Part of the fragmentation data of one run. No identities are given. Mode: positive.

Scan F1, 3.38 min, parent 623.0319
331.9538[9.82]
393.9688[13.43]
413.9790[10.11]
455.9882[12.95]
475.9910[22.22]
477.9899[34.71]
540.0064[76.79]
541.0084[11.74]
558.0160[27.79]
623.0312[100.00]

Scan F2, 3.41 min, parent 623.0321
351.9624[11.07]
393.9704[14.49]
415.9739[11.76]
455.9890[14.13]
475.9952[16.64]
477.9886[31.49]
540.0056[88.37]
541.0070[11.07]
558.0181[24.23]
623.0327[100.00]

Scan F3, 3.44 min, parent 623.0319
393.9699[17.30]
413.9766[11.35]
415.9716[8.84]
455.9863[11.47]
475.9964[17.85]
477.9895[30.38]
540.0065[79.78]
541.0066[8.82]
558.0167[22.53]
623.0315[100.00]

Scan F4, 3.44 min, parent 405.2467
109.0659[5.53]
120.0820[13.20]
123.0801[15.10]
125.0604[6.57]
177.1023[6.46]
197.0763[6.23]
221.0804[5.42]
225.1124[5.13]
389.1339[7.78]
405.2472[100.00]

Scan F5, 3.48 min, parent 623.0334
331.9506[8.76]
393.9687[14.51]
413.9770[10.14]
415.9727[9.96]
455.9858[18.54]
475.9917[15.64]
477.9893[32.83]
540.0052[87.63]
558.0150[26.87]
623.0332[100.00]

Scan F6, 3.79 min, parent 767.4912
123.0419[5.79]
209.0787[5.41]
255.1221[8.08]
377.1550[10.38]
381.1895[9.04]
383.1710[5.08]
385.1838[13.76]
387.2013[5.24]
406.2317[100.00]
407.2395[19.56]

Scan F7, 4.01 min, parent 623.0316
393.9697[16.83]
413.9762[8.85]
415.9733[15.53]
455.9880[17.35]
475.9916[19.96]
477.9893[25.16]
540.0064[76.92]
541.0121[11.15]
558.0173[29.11]
623.0325[100.00]

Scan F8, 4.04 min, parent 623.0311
331.9552[10.91]
393.9712[19.12]
415.9738[11.01]
455.9871[13.91]
475.9942[17.67]
477.9885[35.00]
540.0070[77.17]
541.0085[9.72]
558.0184[31.13]
623.0322[100.00]

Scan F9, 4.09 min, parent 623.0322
331.9526[7.88]
393.9702[14.52]
413.9768[10.92]
415.9745[12.88]
455.9870[14.71]
475.9940[13.23]
477.9890[27.88]
540.0057[73.06]
558.0158[24.62]
623.0323[100.00]

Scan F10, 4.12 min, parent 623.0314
393.9724[15.19]
413.9784[8.58]
415.9738[10.07]
455.9890[16.17]
475.9930[17.09]
477.9881[34.84]
540.0059[91.46]
541.0083[10.65]
558.0167[28.80]
623.0304[100.00]

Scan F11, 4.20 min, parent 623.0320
393.9707[17.79]
413.9768[11.75]
415.9712[12.34]
455.9873[13.54]
475.9931[23.08]
477.9893[35.72]
540.0051[77.70]
541.0082[8.57]
558.0178[31.31]
623.0331[100.00]

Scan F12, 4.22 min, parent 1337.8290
398.2647[8.98]
538.3178[13.33]
641.4141[13.61]
651.4038[27.76]
661.3901[10.50]
669.4199[100.00]
670.4245[37.65]
691.4025[64.36]
692.4019[25.49]
703.4031[9.05]

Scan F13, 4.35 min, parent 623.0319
221.0813[8.09]
393.9683[17.29]
413.9757[12.97]
415.9725[10.35]
455.9890[11.70]
475.9922[17.60]
477.9897[24.94]
540.0071[80.25]
558.0201[25.93]
623.0330[100.00]

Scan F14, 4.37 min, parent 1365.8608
394.2698[5.76]
465.3075[5.31]
552.3389[6.41]
570.3498[7.97]
655.4390[7.18]
665.4238[18.36]
666.4261[7.33]
683.4346[100.00]
684.4376[37.82]
685.4402[8.82]

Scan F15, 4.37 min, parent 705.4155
361.1952[4.85]
361.6965[2.20]
505.3007[1.41]
546.3265[0.84]
574.3196[1.05]
592.3309[12.59]
593.3339[3.62]
687.4048[1.04]
702.4144[0.75]
705.4162[100.00]

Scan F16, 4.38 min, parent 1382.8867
665.4241[8.22]
683.4341[58.40]
684.4378[21.23]
685.4391[5.08]
702.4105[5.83]
702.9100[4.98]
705.4163[100.00]
706.4185[25.85]

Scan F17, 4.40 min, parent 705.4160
361.1944[1.75]
361.6967[0.89]
398.2430[3.51]
505.3003[1.17]
546.3278[0.85]
574.3209[1.48]
592.3340[12.93]
593.3347[3.74]
687.4081[1.13]
705.4163[100.00]

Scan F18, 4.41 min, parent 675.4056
346.1914[1.03]
398.2435[0.89]
491.2823[2.86]
492.2886[0.80]
516.3121[1.02]
562.3207[17.54]
563.3247[4.74]
564.3273[0.75]
675.4058[100.00]

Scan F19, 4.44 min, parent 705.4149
123.0410[6.27]
123.0797[6.99]
197.0788[4.67]
237.1115[6.88]
253.1423[4.75]
318.3005[13.89]
398.2431[5.32]
592.3325[13.22]
593.3280[4.77]
705.4155[100.00]

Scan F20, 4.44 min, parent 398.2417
107.0844[5.09]
109.1001[6.45]
111.0810[6.83]
113.0596[7.32]
123.0414[10.27]
123.0781[12.65]
137.0955[5.57]
139.0751[7.75]
209.0786[9.74]
398.2429[100.00]

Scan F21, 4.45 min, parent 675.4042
123.0404[7.09]
123.0796[6.37]
169.0851[4.73]
195.0978[5.18]
197.0773[4.95]
255.1181[4.58]
318.3029[9.39]
562.3223[14.44]
563.3274[6.52]
675.4053[100.00]

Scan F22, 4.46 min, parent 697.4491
86.0962[53.71]
253.1908[41.87]
281.1859[100.00]
299.1964[62.11]
394.2702[51.76]
412.2817[46.53]
566.3567[67.43]
584.3669[40.16]
679.4395[89.89]
697.4503[89.79]

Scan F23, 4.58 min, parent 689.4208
353.1974[3.60]
353.6996[1.55]
505.3003[2.76]
506.3036[0.70]
530.3326[1.04]
576.3370[15.26]
577.3383[4.47]
578.3444[0.84]
592.3023[0.91]
689.4214[100.00]

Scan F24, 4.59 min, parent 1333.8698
394.2702[6.80]
465.3064[7.48]
483.3185[8.90]
554.3542[16.89]
555.3571[5.71]
639.4448[8.67]
667.4391[100.00]
668.4417[35.45]
669.4464[7.56]
689.4218[11.51]

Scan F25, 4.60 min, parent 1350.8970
667.4396[45.68]
668.4419[18.04]
689.4211[100.00]
690.4239[25.46]

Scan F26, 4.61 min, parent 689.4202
181.0837[0.77]
295.1555[0.86]
353.1926[1.47]
505.2943[2.21]
506.3044[0.74]
530.3310[1.05]
576.3355[13.48]
577.3400[4.46]
578.3452[0.78]
689.4211[100.00]

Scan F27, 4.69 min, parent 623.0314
331.9518[10.84]
393.9713[19.98]
413.9734[14.87]
415.9736[9.60]
455.9883[16.16]
475.9957[21.51]
477.9893[24.65]
540.0048[83.85]
558.0159[24.95]
623.0325[100.00]

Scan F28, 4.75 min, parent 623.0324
331.9518[6.95]
393.9715[14.84]
413.9745[11.73]
415.9720[10.78]
455.9877[9.62]
475.9929[14.25]
477.9903[23.78]
540.0060[80.34]
558.0190[19.85]
623.0322[100.00]

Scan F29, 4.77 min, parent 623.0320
331.9525[7.69]
393.9704[15.16]
413.9802[12.21]
415.9754[9.38]
455.9854[14.46]
475.9936[19.23]
477.9905[30.62]
540.0073[81.68]
558.0167[27.61]
623.0339[100.00]

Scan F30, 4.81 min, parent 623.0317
393.9703[18.67]
413.9779[8.74]
415.9723[13.16]
455.9853[15.92]
475.9917[14.82]
477.9908[27.81]
540.0060[78.81]
541.0083[12.30]
558.0124[28.18]
623.0309[100.00]

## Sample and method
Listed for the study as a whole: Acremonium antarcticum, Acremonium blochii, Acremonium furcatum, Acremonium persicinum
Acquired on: impact HD
Preparation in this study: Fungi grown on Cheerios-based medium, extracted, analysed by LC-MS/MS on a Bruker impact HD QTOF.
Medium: Cheerios-based medium
Method: LC-MS/MS, Bruker impact HD
Project: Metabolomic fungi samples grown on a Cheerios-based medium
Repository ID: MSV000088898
